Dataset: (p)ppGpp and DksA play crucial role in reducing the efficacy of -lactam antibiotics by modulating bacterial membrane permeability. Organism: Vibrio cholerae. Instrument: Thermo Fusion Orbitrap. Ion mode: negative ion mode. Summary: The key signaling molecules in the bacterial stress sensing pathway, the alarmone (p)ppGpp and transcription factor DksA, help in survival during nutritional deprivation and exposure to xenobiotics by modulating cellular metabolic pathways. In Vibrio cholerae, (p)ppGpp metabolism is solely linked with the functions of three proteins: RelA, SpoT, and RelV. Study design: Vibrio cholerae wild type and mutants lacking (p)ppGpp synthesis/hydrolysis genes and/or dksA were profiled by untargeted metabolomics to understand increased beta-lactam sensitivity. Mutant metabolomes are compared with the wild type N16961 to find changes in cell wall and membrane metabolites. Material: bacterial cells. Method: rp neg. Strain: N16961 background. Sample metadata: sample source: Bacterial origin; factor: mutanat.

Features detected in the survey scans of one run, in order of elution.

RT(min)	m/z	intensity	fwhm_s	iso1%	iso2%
4.54	208.9363	7.0e3	9	-	-
4.54	216.8803	6.3e3	35	-	-
4.54	459.6473	6.3e3	23	-	-
4.54	444.4674	6.0e3	19	-	-
4.54	174.8285	4.5e3	32	-	-
4.54	145.9416	3.9e3	81	-	-
4.54	125.0243	3.4e3	19	-	-
4.54	165.8943	3.2e3	19	-	-
4.57	286.1774	3.5e4	5	-	-
4.57	409.0063	2.1e4	19	34	-
4.57	383.0524	1.5e4	21	-	-
4.57	663.2269	1.3e4	5	-	-
4.57	819.0202	5.5e3	11	-	-
4.57	511.8530	4.9e3	35	-	-
4.57	456.8787	4.5e3	21	-	-
4.57	173.1182	4.0e3	41	-	-
4.57	479.8690	3.3e3	16	-	-
4.57	176.9603	3.3e3	50	-	-
4.57	228.9635	3.1e3	23	-	-
4.57	377.0056	2.9e3	35	-	-
4.57	112.0038	2.7e3	12	-	-
4.59	316.1881	1.9e4	7	-	-
4.59	360.1779	1.8e4	7	-	-
4.59	179.0349	6.4e3	35	-	-
4.59	119.9074	5.6e3	200	-	-
4.59	240.9028	4.0e3	12	-	-
4.59	179.9811	3.6e3	23	-	-
4.59	199.8994	3.6e3	16	-	-
4.59	424.8182	3.5e3	28	-	-
4.59	102.9334	3.5e3	19	-	-
4.59	262.9119	3.1e3	21	-	-
4.62	127.0148	1.7e4	429	-	-
4.62	209.9491	9.9e3	30	-	-
4.62	129.9362	8.2e3	50	-	-
4.62	208.9365	7.2e3	25	-	-
4.62	324.8809	5.2e3	16	-	-
4.62	285.0006	4.2e3	16	-	-
4.62	297.9008	4.1e3	21	-	-
4.62	196.9439	4.0e3	62	-	-
4.62	235.9088	4.0e3	12	-	-
4.62	459.8843	3.9e3	23	-	-
4.62	191.0137	3.8e3	16	-	-
4.62	161.8497	3.7e3	12	-	-
4.62	232.9445	3.1e3	25	-	-
4.62	248.8872	3.0e3	18	-	-
4.65	244.1304	2.3e4	11	-	-
4.65	207.8368	2.1e4	71	-	-
4.65	288.1567	1.2e4	11	-	-
4.65	231.8714	8.0e3	92	-	-
4.65	315.1676	6.3e3	14	-	-
4.65	143.8650	5.1e3	55	-	-
4.65	325.9012	4.9e3	71	-	-
4.68	746.2394	1.8e4	7	-	-
4.68	306.9377	1.7e4	183	-	-
4.68	323.9004	4.9e3	27	-	-
4.68	412.8988	3.0e3	23	-	-
4.71	602.6717	8.9e3	11	-	-
4.71	327.8594	6.5e3	195	-	-
4.71	163.9287	6.3e3	117	-	-
4.71	217.8502	4.1e3	23	-	-
4.71	220.8451	4.1e3	34	-	-
4.71	191.9315	4.0e3	39	-	-
4.71	528.8434	3.0e3	9	-	-
4.71	356.8307	2.9e3	16	-	-
4.74	94.9948	4.7e3	71	-	-
4.74	237.9078	3.8e3	21	-	-
4.74	343.8673	3.7e3	11	-	-
4.74	599.8706	3.2e3	9	-	-
4.77	633.2165	2.6e4	7	-	-
4.77	258.9161	2.1e4	325	-	-
4.77	91.0115	1.1e4	104	-	-
4.77	327.1176	9.1e3	11	-	-
4.77	149.0243	6.3e3	85	-	-
4.77	269.8452	5.9e3	94	-	-
4.77	158.8466	5.5e3	81	-	-
4.77	537.9008	5.0e3	14	-	-
4.77	192.9589	5.0e3	9	-	-
4.77	163.8468	4.5e3	19	-	-
4.77	507.8760	4.2e3	37	-	-
4.77	617.2243	3.3e3	37	-	-
4.80	116.0351	3.1e4	55	-	-
4.80	102.0195	2.6e4	310	-	-
4.80	561.5405	1.5e4	11	47	-
4.80	325.8623	1.4e4	243	-	-
4.80	546.0757	4.1e3	7	-	-
4.80	90.7736	4.0e3	27	-	-
4.80	438.8739	3.7e3	23	-	-
4.80	257.9549	3.6e3	25	-	-
4.80	112.0232	3.6e3	46	-	-
4.80	249.9051	3.0e3	14	-	-
4.83	201.1245	3.2e4	5	-	-
4.83	127.8700	6.5e3	89	-	-
4.83	379.9313	5.9e3	21	-	-
4.83	162.9398	4.9e3	41	-	-
4.83	169.0869	4.6e3	41	-	-
4.83	172.0979	4.0e3	14	-	-
4.83	168.9489	3.7e3	30	-	-
4.83	442.5540	3.4e3	12	-	-
4.83	267.0099	3.3e3	11	-	-
4.83	146.9828	3.3e3	23	-	-
4.83	486.9035	2.9e3	9	-	-
4.86	472.1035	3.2e4	7	-	-
4.86	136.8629	8.7e3	28	-	-
4.86	302.1724	8.2e3	12	-	-
4.86	114.9897	6.6e3	120	-	-
4.86	388.8914	6.2e3	213	-	-
4.86	144.9432	6.0e3	142	-	-
4.86	370.8865	5.3e3	30	-	-
4.86	101.9336	4.5e3	16	-	-
4.86	224.9088	4.1e3	21	-	-
4.86	263.9556	4.1e3	25	-	-
4.86	475.8377	4.0e3	18	-	-
4.86	270.9710	3.4e3	25	-	-
4.86	127.0763	3.3e3	7	-	-
4.86	233.8612	3.0e3	9	-	-
4.86	365.8493	3.0e3	14	-	-
4.86	433.8371	2.6e3	14	-	-
4.89	187.1088	3.4e4	7	-	-
4.92	88.0402	7.9e3	5	-	-
4.92	502.2521	7.4e3	12	-	-
4.92	174.8290	6.0e3	28	-	-
4.92	88.9879	4.5e3	19	-	-
4.92	146.9874	4.1e3	55	-	-
4.92	375.8438	4.0e3	25	-	-
4.92	191.0197	3.0e3	23	-	-
4.95	214.8800	3.6e4	12	-	-
4.95	495.6032	2.9e4	7	-	-
4.95	197.8079	2.7e4	7	-	-
4.95	91.0140	2.2e4	16	-	-
4.95	163.0378	2.1e4	7	-	-
4.95	164.8360	2.1e4	75	-	-
4.95	195.8109	2.1e4	7	-	-
4.95	172.8301	1.4e4	114	-	-
4.95	199.8050	1.3e4	11	-	-
4.95	191.8550	1.3e4	21	-	-
4.95	90.9952	1.2e4	41	-	-
4.95	141.8680	1.0e4	11	-	-
4.95	197.8522	7.2e3	18	-	-
4.95	195.8552	7.0e3	66	-	-
4.95	245.8949	6.0e3	34	-	-
4.95	167.8366	5.8e3	64	-	-
4.95	256.8221	5.3e3	44	-	-
4.95	258.8192	5.0e3	60	-	-
4.95	88.0120	3.1e3	23	-	-
4.98	170.8332	2.3e4	284	-	-
4.98	168.8362	1.5e4	284	-	-
4.98	245.1144	1.3e4	12	-	-
4.98	159.8785	7.0e3	73	-	-
4.98	416.8469	5.7e3	165	-	-
4.98	124.0402	5.3e3	27	-	-
4.98	175.0611	5.1e3	11	-	-
4.98	269.8380	3.5e3	18	-	-
5.01	187.0612	2.3e4	9	-	-
5.01	330.1673	2.2e4	11	-	-
5.01	111.0086	4.5e3	75	-	-
5.01	222.9497	4.3e3	39	-	-
5.01	118.9924	4.1e3	23	-	-
5.01	98.9557	3.8e3	23	-	-
5.01	269.2124	3.4e3	19	-	-
5.04	316.1516	3.4e4	11	-	-
5.04	662.1578	2.1e4	5	-	-
5.04	375.8781	1.5e4	186	-	-
5.04	298.1774	8.6e3	11	-	-
5.04	91.2349	5.3e3	37	-	-
5.04	219.8628	3.3e3	21	-	-
5.04	146.9436	3.0e3	34	-	-
5.04	220.1470	2.6e3	7	-	-
5.07	136.8629	9.0e3	21	-	-
5.07	224.9993	4.0e3	27	-	-
5.10	758.2391	3.1e4	7	-	-
5.10	454.0318	2.9e4	7	33	-
5.10	134.8647	1.9e4	190	-	-
5.10	909.0703	7.1e3	7	-	-
5.10	209.0091	6.7e3	12	-	-
5.10	198.9364	6.0e3	121	-	-
5.10	173.1182	5.6e3	172	-	-
5.10	134.9878	5.1e3	64	-	-
5.10	403.8786	4.0e3	18	-	-
5.10	191.9312	3.1e3	28	-	-
5.13	325.0924	2.6e4	5	-	-
5.13	323.0887	1.4e4	5	-	-
5.13	199.8869	3.4e3	16	-	-
5.16	229.1559	3.6e4	5	-	-
5.16	532.2627	2.4e4	5	-	-
5.16	159.0073	4.8e3	97	-	-
5.16	270.9710	4.6e3	16	-	-
5.16	123.9463	3.9e3	14	-	-
5.18	372.0799	3.5e4	5	-	-
5.18	445.0592	2.0e4	5	-	-
5.18	330.8993	3.9e3	32	-	-
5.21	330.2037	1.3e4	5	-	-
5.21	134.8660	1.2e4	179	-	-
5.21	187.8735	4.6e3	66	-	-
5.21	365.8838	4.3e3	32	-	-
5.24	82.9717	3.4e4	12	-	-
5.24	117.0555	2.3e4	19	-	-
5.24	431.2150	1.1e4	14	-	-
5.24	114.9896	6.2e3	11	-	-
5.24	114.0195	5.8e3	87	-	-
5.24	292.9090	3.8e3	28	-	-
5.24	334.8805	3.1e3	19	-	-
5.27	300.1931	2.4e4	5	-	-
5.27	783.3165	1.9e4	12	68	-
5.27	90.9926	1.5e4	23	-	-
5.27	750.2108	1.4e4	5	-	-
5.27	91.0130	1.3e4	32	-	-
5.27	238.9371	6.1e3	121	-	-
5.27	300.0644	5.4e3	62	-	-
5.27	182.8966	5.2e3	87	-	-
5.27	142.9750	4.3e3	25	-	-
5.27	562.0418	4.0e3	21	-	-
5.27	297.9009	3.4e3	34	-	-
5.27	245.8950	2.9e3	11	-	-
5.30	228.9603	1.9e4	154	-	-
5.30	179.9811	4.3e3	19	-	-
5.30	150.9987	3.8e3	25	-	-
5.30	176.9603	3.4e3	34	-	-
5.30	281.8540	3.3e3	14	-	-
5.30	242.8876	3.1e3	12	-	-
5.33	920.3750	2.4e4	7	-	-
5.33	91.0145	1.6e4	23	-	-
5.33	403.5559	1.1e4	11	-	-
5.33	163.8973	7.8e3	57	-	-
5.33	196.0107	6.8e3	27	-	-
5.33	191.0137	4.1e3	16	-	-
5.33	139.0399	3.6e3	36	-	-
5.33	85.0293	3.3e3	27	-	-
5.33	234.9118	2.9e3	16	-	-
5.33	217.9525	2.7e3	14	-	-
5.33	182.9000	2.3e3	16	-	-
5.36	211.9181	8.7e3	119	-	-
5.36	289.8857	7.1e3	89	-	-
5.36	392.8685	6.8e3	108	-	-
5.36	174.8288	5.1e3	41	-	-
5.36	222.9496	4.6e3	23	-	-
5.36	263.9555	3.4e3	18	-	-
5.36	187.8633	3.1e3	12	-	-
5.36	237.9079	2.9e3	14	-	-
5.39	100.9334	3.0e4	110	-	-
5.39	443.8656	9.9e3	165	-	-
5.39	208.9365	9.6e3	39	-	-
5.39	292.1305	8.1e3	11	-	-
5.39	302.9911	4.3e3	44	-	-
5.39	438.8740	3.5e3	7	-	-
5.39	74.0246	3.4e3	9	-	-
5.42	143.0348	8.4e3	174	-	-
5.42	324.8810	5.4e3	101	-	-
5.42	324.9428	4.6e3	21	-	-
5.42	148.9389	3.8e3	21	-	-
5.42	123.9463	3.7e3	21	-	-
5.42	88.9879	3.6e3	41	-	-
5.42	201.1132	3.6e3	98	-	-
5.42	393.8939	3.4e3	18	-	-
5.42	286.0488	3.4e3	11	-	-
5.45	229.1559	3.2e4	5	-	-
5.45	227.1038	1.3e4	7	-	-
5.45	425.5690	5.3e3	25	-	-
5.45	430.0116	4.9e3	16	-	-
5.45	367.0520	4.3e3	14	-	-
5.45	527.8718	3.5e3	21	-	-
5.45	112.0038	3.5e3	20	-	-
5.45	554.8910	3.4e3	20	-	-
5.45	107.9936	2.6e3	21	-	-
5.48	104.9537	2.3e4	105	-	-
5.48	161.0818	1.1e4	7	-	-
5.48	387.1887	6.2e3	7	-	-
5.48	169.0505	3.7e3	55	-	-
5.51	136.8629	8.4e3	12	-	-
5.51	515.2475	8.3e3	11	-	-
5.51	420.8414	5.6e3	89	-	-
5.51	384.0422	5.0e3	23	-	-
5.51	135.0450	4.4e3	21	-	-
5.54	249.0382	2.1e4	7	-	-
5.54	346.1622	1.2e4	11	-	-
5.54	199.8050	3.9e3	14	-	-
5.54	122.8940	3.4e3	52	-	-
5.54	263.9556	3.4e3	23	-	-
5.57	920.3750	2.3e4	5	-	-
5.57	558.0545	1.5e4	9	38	-
5.57	316.1516	1.3e4	9	-	-
5.57	127.0012	3.7e3	39	-	-
5.57	375.8440	3.0e3	11	-	-
5.57	217.8502	2.9e3	27	-	-
5.60	90.9953	1.4e4	29	-	-
5.60	98.0245	8.3e3	259	-	-
5.60	136.8629	8.2e3	30	-	-
5.63	818.8352	3.6e4	11	86	-
5.63	134.0471	3.5e4	312	-	-
5.63	130.9440	3.2e4	108	-	-
5.63	91.0116	1.1e4	27	-	-
5.63	172.0073	7.2e3	7	-	-
5.63	196.0050	5.8e3	18	-	-
5.63	101.9408	3.7e3	11	-	-
5.63	237.9078	3.2e3	18	-	-
5.63	187.0611	3.1e3	16	-	-
5.63	315.8776	3.0e3	14	-	-
5.66	229.0289	3.5e4	9	-	-
5.66	330.1673	1.2e4	9	-	-
5.66	460.8560	5.5e3	181	-	-
5.66	149.0242	4.9e3	60	-	-
5.66	475.8374	4.2e3	75	-	-
5.66	181.9765	4.0e3	25	-	-
5.66	269.8379	3.8e3	41	-	-
5.69	360.1779	1.2e4	9	-	-
5.69	578.8693	3.9e3	14	-	-
5.69	270.9710	3.7e3	39	-	-
5.69	150.9987	3.4e3	18	-	-
5.69	257.9549	3.3e3	20	-	-
5.72	317.9515	4.8e3	48	-	-
5.72	249.9051	4.4e3	21	-	-
5.72	124.0402	4.3e3	32	-	-
5.72	151.0400	4.2e3	20	-	-
5.72	320.9038	3.7e3	27	-	-
5.72	76.9878	3.2e3	9	-	-
5.75	201.8893	5.1e3	85	-	-
5.75	269.8452	3.8e3	34	-	-
5.75	272.9807	3.5e3	23	-	-
5.78	507.8759	5.8e3	43	-	-
5.78	456.8788	5.0e3	78	-	-
5.78	191.0137	4.1e3	21	-	-
5.78	169.0869	3.9e3	25	-	-
5.78	125.0242	3.8e3	34	-	-
5.78	289.9345	3.6e3	12	-	-
5.78	153.8999	3.2e3	13	-	-
5.78	334.9974	3.1e3	18	-	-
5.78	235.9087	3.0e3	20	-	-
5.81	790.0666	3.3e4	9	27	-
5.81	394.5297	2.2e4	9	-	-
5.81	808.0773	2.2e4	7	-	-
5.81	415.2201	1.6e4	5	-	-
5.81	298.1774	1.5e4	7	-	-
5.81	617.2255	3.4e3	51	-	-
5.81	191.0197	3.3e3	39	-	-
5.81	230.9000	2.4e3	16	-	-
5.84	502.2520	2.0e4	5	-	-
5.84	312.1931	1.1e4	11	-	-
5.84	174.8284	4.6e3	23	-	-
5.84	185.1182	3.6e3	16	-	-
5.84	548.8738	3.1e3	11	-	-
5.87	100.9334	2.8e4	25	-	-
5.87	199.0976	4.2e3	16	-	-
5.87	281.8540	3.7e3	14	-	-
5.87	233.0043	2.9e3	16	-	-
5.90	698.2179	2.4e4	7	-	-
5.90	348.6054	1.2e4	7	-	-
5.90	91.2351	5.1e3	11	-	-
5.90	284.9248	4.7e3	28	-	-
5.90	388.8741	3.9e3	16	-	-
5.90	126.9791	3.7e3	37	-	-
5.90	168.9489	3.2e3	16	-	-
5.90	142.9750	2.7e3	12	-	-
5.93	91.0142	1.9e4	32	-	-
5.93	273.0341	7.1e3	9	-	-
5.93	222.9500	5.0e3	32	-	-
5.93	524.8493	4.8e3	9	-	-
5.93	177.0404	4.6e3	30	-	-
5.93	385.8736	4.2e3	19	-	-
5.93	439.5870	3.8e3	25	-	-
5.93	234.9118	3.7e3	16	-	-
5.93	361.8724	3.3e3	55	-	-
5.93	111.0086	2.8e3	12	-	-
5.96	138.0559	3.6e4	7	-	-
5.96	159.1025	7.5e3	321	-	-
5.96	456.8615	4.8e3	64	-	-
5.96	88.0120	3.6e3	98	-	-
5.98	208.9365	9.7e3	27	-	-
5.98	110.9756	4.7e3	60	-	-
5.98	553.8745	4.4e3	12	-	-
5.98	154.9327	3.8e3	37	-	-
5.98	211.9146	3.6e3	20	-	-
5.98	324.9427	3.3e3	12	-	-
6.01	233.1548	1.2e4	293	-	-
6.01	224.9088	3.4e3	28	-	-
6.01	85.0293	3.3e3	21	-	-
6.01	268.0440	3.0e3	14	-	-
6.01	139.0148	2.6e3	14	-	-
6.01	595.8599	2.4e3	7	-	-
6.04	139.0763	2.6e4	19	-	-
6.04	259.1301	1.2e4	9	-	-
6.04	400.9095	7.4e3	48	-	-
6.04	302.9912	3.9e3	16	-	-
6.04	330.8994	3.7e3	20	-	-
6.04	200.9980	3.3e3	28	-	-
6.04	452.8500	2.8e3	25	-	-
6.07	314.2088	2.8e4	7	-	-
6.07	806.1324	2.1e4	5	-	-
6.07	275.9062	8.0e3	246	-	-
6.07	146.9877	3.9e3	53	-	-
6.10	128.9594	2.8e4	163	-	-
6.10	114.9897	7.8e3	64	-	-
6.10	433.8369	4.2e3	85	-	-
6.10	357.8729	3.4e3	30	-	-
6.10	320.8644	2.8e3	21	-	-
6.13	248.8873	4.9e3	78	-	-
6.13	334.9974	4.3e3	7	-	-
6.13	306.9243	4.0e3	28	-	-
6.13	289.9343	3.0e3	11	-	-
6.16	116.0351	2.9e4	110	-	-
6.16	136.8628	6.3e3	9	-	-
6.16	267.0099	4.2e3	36	-	-
